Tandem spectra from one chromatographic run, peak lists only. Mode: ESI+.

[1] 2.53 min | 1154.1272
233.128 7, 237.135 10, 419.142 7, 469.216 7, 524.943 6, 577.999 9, 684.854 6, 870.470 5,
915.217 5, 943.793 6, 943.837 9, 943.881 6, 943.994 100, 944.996 36

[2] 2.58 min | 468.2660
97.098 26, 117.071 23, 149.025 23, 166.053 100, 173.121 23, 227.170 39, 231.105 22, 247.127 26,
305.167 30, 351.130 26, 377.196 23, 377.218 23, 413.162 23, 468.266 29

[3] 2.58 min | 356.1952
158.963 10, 167.120 14, 177.114 11, 263.040 12, 271.139 9, 281.134 11, 293.904 11, 330.085 9,
348.701 11, 356.191 100

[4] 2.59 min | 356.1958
100.073 12, 126.089 8, 199.112 8, 228.135 6, 248.146 5, 269.053 4, 271.134 19, 272.147 3,
284.116 5, 329.067 7, 335.125 8, 356.194 100

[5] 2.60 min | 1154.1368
233.122 8, 288.095 6, 301.208 10, 539.326 6, 874.184 7, 874.957 5, 899.966 7, 924.552 7,
941.316 6, 943.886 7, 943.996 100, 944.925 9, 944.982 11, 945.026 21

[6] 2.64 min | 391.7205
86.095 15, 130.052 46, 183.115 24, 183.147 17, 200.141 100, 201.136 17, 212.150 17, 228.136 91,
238.112 22, 248.123 38, 256.152 19, 308.199 56, 322.149 17, 329.077 15

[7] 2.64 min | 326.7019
112.087 11, 115.083 12, 129.097 11, 169.134 24, 185.164 45, 197.130 37, 211.153 14, 211.170 10,
212.103 12, 213.166 21, 223.087 16, 226.115 11, 244.127 100, 264.882 11

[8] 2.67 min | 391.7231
110.095 14, 147.076 79, 155.093 16, 167.113 28, 183.112 17, 200.139 100, 201.144 18, 211.147 19,
228.135 56, 230.112 20, 231.098 18, 308.192 19, 325.181 16, 329.072 16

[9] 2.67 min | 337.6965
171.114 16, 185.164 100, 186.159 23, 189.086 21, 213.145 24, 213.167 33, 217.134 18, 237.110 16,
244.117 19, 299.087 15, 319.224 17, 319.278 18, 331.119 38, 335.199 18

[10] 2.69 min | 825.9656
245.016 10, 245.895 15, 247.916 8, 263.902 12, 284.915 8, 449.889 9, 470.908 11, 528.003 8,
581.937 22, 583.938 11, 693.940 12, 693.977 15, 822.032 9, 825.964 100

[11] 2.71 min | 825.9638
149.947 6, 155.990 7, 221.090 7, 234.848 6, 253.091 8, 282.829 6, 581.942 19, 583.925 7,
590.270 6, 693.927 14, 693.967 14, 695.940 6, 733.373 6, 825.971 100

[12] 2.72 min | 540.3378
86.094 14, 183.147 16, 188.960 12, 211.142 39, 215.145 14, 217.123 13, 281.936 15, 308.211 15,
322.181 16, 427.241 22, 441.979 20, 489.222 13, 509.492 14, 540.339 100

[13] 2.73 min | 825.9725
163.063 6, 201.901 6, 230.116 6, 242.883 7, 247.933 7, 288.085 7, 340.934 11, 469.911 10,
555.313 8, 581.936 9, 583.925 7, 646.206 7, 693.972 9, 825.968 100

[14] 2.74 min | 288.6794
86.092 14, 90.940 16, 110.073 33, 116.073 100, 117.070 13, 124.086 12, 178.129 12, 195.112 12,
223.156 59, 224.173 13, 225.162 11, 228.180 14, 233.136 14, 251.143 31

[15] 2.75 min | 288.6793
86.094 4, 97.071 4, 100.081 3, 110.069 29, 116.070 100, 117.061 6, 117.071 6, 167.084 5,
178.133 7, 215.077 4, 223.156 20, 224.159 3, 251.146 38, 252.156 10

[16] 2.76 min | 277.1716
86.093 93, 132.106 31, 167.081 32, 179.091 21, 183.147 98, 191.089 19, 195.076 21, 196.054 26,
196.083 29, 205.100 31, 212.102 64, 229.155 100, 229.991 19, 235.141 24

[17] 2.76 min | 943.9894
197.129 14, 217.117 11, 319.930 10, 321.229 9, 405.250 10, 594.780 11, 596.667 8, 615.220 11,
679.953 7, 683.950 7, 701.307 9, 735.248 12, 796.239 9, 943.997 100

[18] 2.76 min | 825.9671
227.923 14, 245.890 9, 335.901 13, 337.895 8, 374.214 7, 541.618 8, 570.233 9, 581.930 9,
581.964 8, 582.853 8, 582.929 9, 693.950 14, 695.937 9, 825.967 100

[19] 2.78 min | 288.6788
86.096 4, 110.071 34, 116.070 100, 117.076 8, 178.135 6, 223.155 20, 224.161 2, 251.108 3,
251.149 47, 252.153 4

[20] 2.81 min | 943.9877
181.142 14, 201.120 15, 267.116 11, 353.071 12, 453.059 12, 458.079 13, 480.255 22, 590.211 11,
636.270 11, 655.292 16, 785.363 14, 901.994 11, 908.465 15, 943.992 100

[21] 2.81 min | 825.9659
215.101 7, 228.894 7, 229.929 7, 235.991 7, 245.873 12, 263.907 14, 265.915 7, 335.914 7,
337.901 12, 581.935 11, 583.936 10, 665.276 7, 822.007 7, 825.963 100

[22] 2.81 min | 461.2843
110.067 41, 111.079 29, 181.101 29, 197.127 61, 215.146 27, 235.126 27, 251.149 100, 263.136 34,
266.124 41, 278.152 38, 296.178 25, 360.184 47, 459.265 38, 461.285 49

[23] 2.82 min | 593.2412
157.128 7, 171.075 8, 199.067 11, 235.122 7, 266.029 5, 267.107 14, 293.211 5, 315.146 6,
349.153 11, 417.183 5, 451.700 11, 556.275 6, 591.316 5, 593.240 100

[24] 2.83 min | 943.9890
129.101 17, 185.090 15, 388.127 19, 448.238 14, 481.084 14, 509.209 17, 579.362 16, 587.345 13,
593.242 18, 677.952 29, 706.245 23, 867.441 12, 902.002 13, 943.991 100

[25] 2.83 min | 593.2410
245.120 11, 245.940 8, 332.065 9, 335.200 9, 349.003 6, 349.140 8, 350.891 11, 379.220 9,
431.222 10, 432.256 8, 493.278 7, 552.287 7, 591.345 11, 593.237 100

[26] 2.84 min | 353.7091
86.095 90, 117.060 100, 120.083 51, 129.100 66, 198.976 59, 201.122 38, 218.143 40, 223.052 59,
229.112 69, 230.129 50, 267.116 44

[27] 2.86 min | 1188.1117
267.110 100, 268.112 10, 269.113 5, 299.178 5, 518.270 7, 666.271 5, 683.152 6, 697.104 6,
760.150 7, 833.659 8, 861.715 5, 943.989 45, 944.995 9, 1186.519 6

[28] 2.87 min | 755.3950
212.108 78, 213.101 26, 229.157 100, 277.171 24, 310.155 23, 326.104 23, 335.133 23, 343.203 31,
379.219 29, 400.119 20, 440.253 90, 522.231 30, 534.257 24, 755.402 75

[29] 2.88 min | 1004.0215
167.082 10, 350.108 9, 366.084 14, 387.226 12, 459.121 13, 463.231 13, 526.660 13, 588.633 15,
598.099 8, 922.006 14, 943.989 100, 944.905 10, 944.981 29, 988.435 8

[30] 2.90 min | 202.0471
158.964 100

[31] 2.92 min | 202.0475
107.045 26, 108.861 10, 155.972 21, 195.982 18, 202.047 100

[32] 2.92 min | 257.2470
222.944 18, 257.249 100

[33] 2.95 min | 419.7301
213.080 10, 230.077 6, 230.112 100, 231.093 6, 231.118 7, 240.171 11, 245.118 12, 246.127 9,
337.221 18, 365.175 6, 365.215 13, 366.207 6, 399.212 9, 414.245 6

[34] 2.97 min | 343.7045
120.072 4, 132.103 5, 154.096 6, 163.079 4, 169.110 15, 186.133 10, 197.103 6, 214.133 21,
215.134 5, 217.132 10, 229.156 100, 230.159 8, 278.158 5, 311.178 4

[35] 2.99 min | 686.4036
101.070 11, 120.083 12, 171.117 11, 183.104 11, 207.066 10, 230.155 13, 256.152 11, 266.128 12,
278.147 11, 315.139 12, 501.221 11, 602.369 13, 636.793 14, 686.401 100

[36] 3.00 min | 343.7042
147.077 10, 155.086 13, 159.049 10, 169.106 10, 220.144 7, 225.126 8, 229.094 7, 229.126 13,
229.155 100, 230.122 21, 230.160 12, 278.164 11, 301.163 9, 326.040 8

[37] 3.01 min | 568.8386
129.100 13, 146.089 11, 184.151 10, 197.122 16, 207.068 16, 226.115 19, 230.111 100, 231.112 23,
243.114 22, 243.139 13, 329.184 10, 339.209 16, 358.178 14, 552.316 12

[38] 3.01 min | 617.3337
147.073 33, 166.054 35, 173.129 74, 201.121 57, 226.117 22, 248.125 49, 340.167 22, 352.189 37,
385.211 21, 415.263 26, 447.227 21, 521.721 21, 589.286 22, 617.330 100

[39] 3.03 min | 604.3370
130.052 13, 147.073 16, 173.130 21, 226.118 23, 248.123 33, 313.181 9, 340.162 19, 341.164 10,
425.259 8, 453.247 13, 458.256 13, 555.315 100, 556.313 27, 557.320 21

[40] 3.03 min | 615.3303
147.078 33, 173.126 100, 226.117 48, 244.126 49, 248.136 41, 249.098 41, 249.126 35, 341.187 43,
530.804 30, 555.294 35, 556.316 28, 577.291 67, 580.275 25, 615.328 25

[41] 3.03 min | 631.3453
120.084 30, 183.148 39, 211.139 85, 224.138 20, 245.126 21, 264.107 28, 295.072 29, 311.169 24,
330.199 53, 331.215 24, 386.117 24, 420.252 24, 628.323 19, 631.340 100

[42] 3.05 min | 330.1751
98.061 15, 118.086 100, 121.088 18, 141.104 46, 165.090 16, 169.094 19, 170.098 16, 227.094 29,
228.103 14, 229.113 24, 245.130 40, 270.162 22, 271.032 17, 316.166 20

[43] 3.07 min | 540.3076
173.131 10, 200.139 76, 201.129 9, 211.148 10, 215.137 100, 216.139 19, 228.132 35, 316.185 14,
325.184 11, 340.159 11, 427.249 33, 428.250 9, 453.257 11, 480.488 9

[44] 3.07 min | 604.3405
84.046 11, 147.074 20, 183.147 34, 226.123 29, 243.109 14, 248.123 38, 308.200 11, 340.115 10,
340.166 35, 341.157 12, 555.315 100, 556.259 11, 556.317 34, 587.354 10

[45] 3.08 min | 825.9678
85.108 11, 175.988 13, 177.983 8, 187.112 9, 253.945 8, 302.924 8, 339.898 10, 346.959 10,
416.955 8, 470.927 9, 505.229 8, 637.255 11, 767.652 8, 825.960 100

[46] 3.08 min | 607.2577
101.071 15, 147.085 27, 207.125 22, 217.109 14, 226.119 44, 248.126 39, 293.118 15, 340.161 16,
425.240 13, 453.249 27, 555.317 100, 556.300 23, 557.325 15, 607.263 68

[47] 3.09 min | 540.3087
173.126 34, 183.149 20, 200.138 47, 201.123 31, 215.141 97, 216.141 19, 226.118 23, 228.132 15,
316.185 15, 330.199 22, 340.164 47, 427.255 100, 428.240 18, 453.247 15

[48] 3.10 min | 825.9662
247.935 12, 307.148 9, 341.195 9, 367.179 9, 411.201 9, 431.966 9, 433.956 12, 434.955 9,
435.242 9, 451.918 9, 566.210 11, 581.938 17, 693.948 33, 825.967 100

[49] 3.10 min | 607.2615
115.075 19, 147.075 33, 173.126 23, 226.115 52, 230.107 26, 235.147 22, 243.114 21, 248.124 18,
271.122 16, 340.159 26, 537.305 17, 555.311 55, 556.313 62, 607.254 100

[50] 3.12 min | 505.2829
101.079 7, 133.061 13, 174.135 9, 213.092 12, 226.120 18, 227.105 6, 229.149 8, 230.111 100,
231.116 18, 283.012 7, 329.184 14, 438.263 9, 468.203 7, 468.249 9

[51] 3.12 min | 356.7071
96.083 33, 141.105 27, 180.076 26, 199.085 24, 212.147 22, 217.130 49, 229.154 57, 230.161 100,
240.092 36, 240.148 48, 301.167 28, 314.107 30, 323.802 26, 354.161 19

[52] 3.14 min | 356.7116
145.051 12, 152.078 12, 177.114 17, 181.096 14, 182.137 10, 198.099 12, 198.125 8, 224.943 9,
229.157 100, 230.139 12, 240.150 52, 247.098 11, 257.114 6, 267.174 12

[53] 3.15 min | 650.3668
110.068 16, 212.142 45, 217.080 25, 226.122 21, 230.115 100, 231.116 36, 235.120 42, 249.075 16,
329.190 17, 343.203 20, 391.226 22, 428.220 25, 575.281 19, 628.289 28

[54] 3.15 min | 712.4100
213.119 11, 236.122 18, 245.141 12, 266.138 12, 267.125 17, 300.169 14, 306.152 11, 350.170 13,
428.218 17, 442.201 11, 517.264 21, 608.745 11, 612.974 12, 712.416 100

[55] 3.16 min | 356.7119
86.098 18, 152.081 16, 183.119 6, 216.131 16, 223.121 25, 229.155 100, 230.156 43, 239.168 12,
240.136 11, 259.070 13, 289.097 11, 292.158 10, 337.196 8, 355.123 20

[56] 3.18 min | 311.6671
116.071 100, 120.068 21, 136.073 13, 139.073 19, 169.086 28, 207.078 16, 217.125 5, 235.152 12,
245.098 27, 245.131 33, 263.140 21, 276.826 13, 299.887 11

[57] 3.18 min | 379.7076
102.052 28, 118.089 100, 144.112 20, 171.112 94, 217.096 28, 217.133 28, 229.122 48, 233.122 20,
258.020 17, 298.174 22, 332.080 21, 344.146 19, 344.184 35, 356.226 20

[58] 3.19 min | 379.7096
102.051 98, 118.084 100, 129.103 30, 171.077 34, 171.111 90, 217.134 78, 218.138 36, 227.092 70,
245.127 55, 247.126 29, 326.161 30, 344.094 30, 344.178 33, 346.208 35

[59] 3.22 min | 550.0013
180.082 39, 226.067 47, 229.156 35, 233.165 54, 244.123 37, 270.130 36, 296.139 60, 331.163 100,
342.139 70, 439.191 62, 439.219 47, 449.217 39, 500.794 36, 548.251 40

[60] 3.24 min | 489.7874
173.130 15, 198.125 11, 201.124 14, 226.118 12, 229.085 6, 229.156 50, 243.110 7, 323.129 8,
326.210 100, 327.212 20, 340.162 26, 341.161 10, 426.246 7, 453.244 19

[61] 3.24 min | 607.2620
159.071 9, 166.065 8, 184.068 10, 209.110 9, 229.154 8, 279.006 8, 279.127 15, 310.691 12,
342.182 13, 440.304 8, 485.288 8, 555.309 10, 568.243 8, 607.253 100

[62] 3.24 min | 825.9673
245.883 10, 264.074 7, 266.887 10, 373.161 7, 377.935 9, 417.177 7, 510.215 7, 534.309 8,
581.923 15, 583.959 7, 693.948 13, 695.926 15, 766.452 7, 825.966 100

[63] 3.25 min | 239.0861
119.781 15, 239.090 100

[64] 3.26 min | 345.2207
110.070 55, 136.077 10, 178.139 12, 204.038 8, 218.074 7, 223.156 41, 226.106 9, 229.156 100,
230.155 9, 251.117 8, 251.148 77, 252.153 16, 331.177 6, 342.233 6

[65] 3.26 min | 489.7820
167.117 5, 173.130 41, 201.125 18, 226.113 7, 229.155 36, 243.106 15, 273.090 5, 326.208 100,
327.208 16, 340.157 12, 390.224 7, 425.248 7, 453.249 9, 454.241 16

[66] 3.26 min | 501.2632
173.120 31, 183.149 15, 201.091 14, 201.126 15, 202.129 12, 212.102 14, 213.088 14, 215.140 21,
226.118 32, 230.111 100, 232.114 16, 251.139 16, 256.064 14, 326.213 19

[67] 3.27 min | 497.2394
116.001 8, 116.068 100, 117.074 8, 118.083 9, 137.082 11, 183.111 8, 211.138 10, 230.082 9,
233.123 14, 246.135 10, 247.107 9, 341.106 11, 376.184 10, 489.293 9

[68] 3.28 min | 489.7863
157.062 19, 173.131 75, 174.133 17, 198.117 17, 229.156 77, 248.163 19, 326.208 100, 327.219 31,
328.214 24, 340.158 62, 392.244 22, 410.232 21, 453.246 28, 487.245 22

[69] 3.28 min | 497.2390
116.071 100, 136.075 26, 137.080 30, 140.063 23, 229.152 21, 233.153 20, 247.105 19, 261.128 41,
262.112 21, 282.290 25, 284.125 24, 346.145 19, 356.202 19, 441.185 24

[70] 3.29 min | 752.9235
173.129 17, 195.110 15, 215.138 80, 226.123 23, 243.108 25, 244.126 20, 316.186 25, 340.164 34,
391.225 17, 409.242 15, 636.345 22, 638.349 18, 653.362 100, 654.369 21

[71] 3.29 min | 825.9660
201.128 7, 245.891 9, 257.910 6, 261.910 7, 338.896 5, 401.179 8, 449.915 5, 503.204 6,
542.766 7, 544.930 7, 581.932 8, 583.919 8, 693.940 17, 825.969 100

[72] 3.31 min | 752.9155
198.127 35, 215.139 100, 226.113 30, 230.115 29, 234.090 22, 251.149 24, 268.162 23, 340.159 54,
365.211 23, 409.237 28, 444.256 23, 653.358 93, 654.339 51, 655.297 25

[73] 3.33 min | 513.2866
171.148 19, 172.149 4, 195.110 4, 199.143 16, 200.148 4, 217.135 7, 245.115 100, 246.116 12,
342.180 9, 373.174 4, 414.712 3, 427.266 5, 455.266 7, 486.272 3

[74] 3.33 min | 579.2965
183.151 13, 212.099 9, 229.156 100, 230.158 17, 235.105 11, 236.109 6, 238.116 6, 239.124 8,
309.140 8, 332.164 8, 350.132 8, 402.185 7, 440.242 15, 534.224 10

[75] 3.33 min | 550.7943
136.078 5, 183.147 12, 213.084 7, 230.073 6, 230.114 100, 231.119 12, 235.144 10, 240.171 6,
245.122 7, 252.133 5, 261.130 5, 263.139 6, 337.221 11, 365.217 9

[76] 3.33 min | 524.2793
171.149 100, 179.038 14, 199.144 54, 217.084 13, 217.134 19, 245.110 15, 310.150 19, 342.923 13,
368.978 17, 378.161 14, 380.211 21, 426.206 18, 480.259 18, 487.259 17

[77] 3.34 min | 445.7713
86.091 22, 87.091 16, 157.131 100, 158.133 15, 169.140 32, 185.131 18, 186.125 25, 201.129 23,
202.139 16, 218.151 19, 219.117 16, 236.100 18, 261.157 28, 436.216 14

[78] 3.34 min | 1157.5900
233.068 13, 254.103 13, 440.256 18, 455.193 16, 456.209 13, 491.247 15, 514.234 14, 587.242 14,
704.193 14, 718.355 28, 719.343 21, 799.321 14, 929.438 19, 1157.584 100

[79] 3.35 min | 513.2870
126.056 4, 167.110 6, 171.149 20, 199.147 23, 217.132 4, 227.104 4, 245.074 6, 245.113 100,
246.120 13, 342.179 15, 358.212 6, 427.269 7, 455.261 10, 456.275 5

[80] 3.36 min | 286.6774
86.094 93, 98.054 9, 117.090 58, 120.084 38, 126.057 32, 132.106 57, 169.130 62, 195.099 39,
197.128 100, 198.140 32, 207.049 17, 217.139 46, 271.011 16

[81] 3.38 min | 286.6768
86.095 64, 120.078 15, 132.101 100, 133.105 22, 169.137 31, 180.107 21, 195.107 23, 196.113 23,
197.124 22, 198.115 21, 202.122 17, 217.147 18, 228.181 15, 233.167 17

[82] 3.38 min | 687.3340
173.088 10, 207.120 10, 212.104 19, 217.088 21, 218.082 14, 229.154 100, 288.124 24, 309.145 12,
314.149 12, 319.122 12, 440.250 55, 534.220 30, 553.342 21, 685.370 12

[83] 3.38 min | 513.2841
116.860 7, 159.095 13, 171.148 28, 181.100 9, 199.147 35, 213.124 9, 228.110 9, 245.041 7,
245.114 100, 246.113 10, 282.079 10, 318.185 9, 342.176 9, 456.250 16

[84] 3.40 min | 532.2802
86.076 17, 86.098 21, 230.164 17, 296.803 21, 302.154 80, 304.138 20, 317.232 17, 330.150 100,
331.153 63, 332.148 22, 383.231 15, 443.229 35, 444.234 22, 530.314 28

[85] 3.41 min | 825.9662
211.138 9, 229.927 11, 245.887 9, 299.929 15, 443.162 9, 471.932 9, 482.160 9, 581.923 14,
581.951 9, 591.252 9, 674.335 8, 693.940 10, 806.829 9, 825.958 100

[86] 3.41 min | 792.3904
102.059 24, 217.112 19, 218.137 33, 227.099 36, 228.108 17, 229.155 25, 245.146 34, 286.173 18,
326.163 27, 383.229 45, 471.224 31, 548.271 25, 790.419 26, 792.390 100

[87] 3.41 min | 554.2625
155.089 27, 181.095 18, 195.077 17, 217.152 17, 231.107 19, 235.142 17, 245.114 17, 321.919 21,
324.135 19, 370.138 24, 457.241 20, 513.244 20, 551.803 19, 554.255 100

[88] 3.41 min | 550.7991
95.008 33, 117.956 33, 217.134 33, 229.922 36, 230.118 100, 235.136 40, 248.908 33, 264.115 38,
316.139 41, 322.193 35, 330.148 33, 337.225 42, 351.136 32, 437.215 34

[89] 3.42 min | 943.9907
169.131 7, 215.135 8, 235.139 6, 249.044 6, 255.048 6, 263.175 7, 266.119 19, 283.155 7,
298.912 7, 379.110 7, 403.331 8, 552.236 8, 922.031 6, 943.993 100

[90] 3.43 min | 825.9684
167.941 9, 244.883 14, 264.882 11, 266.882 9, 320.914 9, 331.162 13, 364.173 8, 480.728 8,
590.135 8, 604.320 8, 693.919 9, 695.952 11, 783.447 11, 825.966 100

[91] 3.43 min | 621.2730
230.108 10, 243.939 12, 250.916 10, 254.156 10, 269.941 13, 289.946 9, 309.963 11, 334.928 10,
351.958 11, 393.968 18, 413.981 16, 477.990 19, 539.997 9, 621.274 100

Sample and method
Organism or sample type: Staphylococcus aureus
Instrument: maXis
Extract: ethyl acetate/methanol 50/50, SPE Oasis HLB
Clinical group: atopic dermatitis
Material: bacterial isolate extract
Dataset: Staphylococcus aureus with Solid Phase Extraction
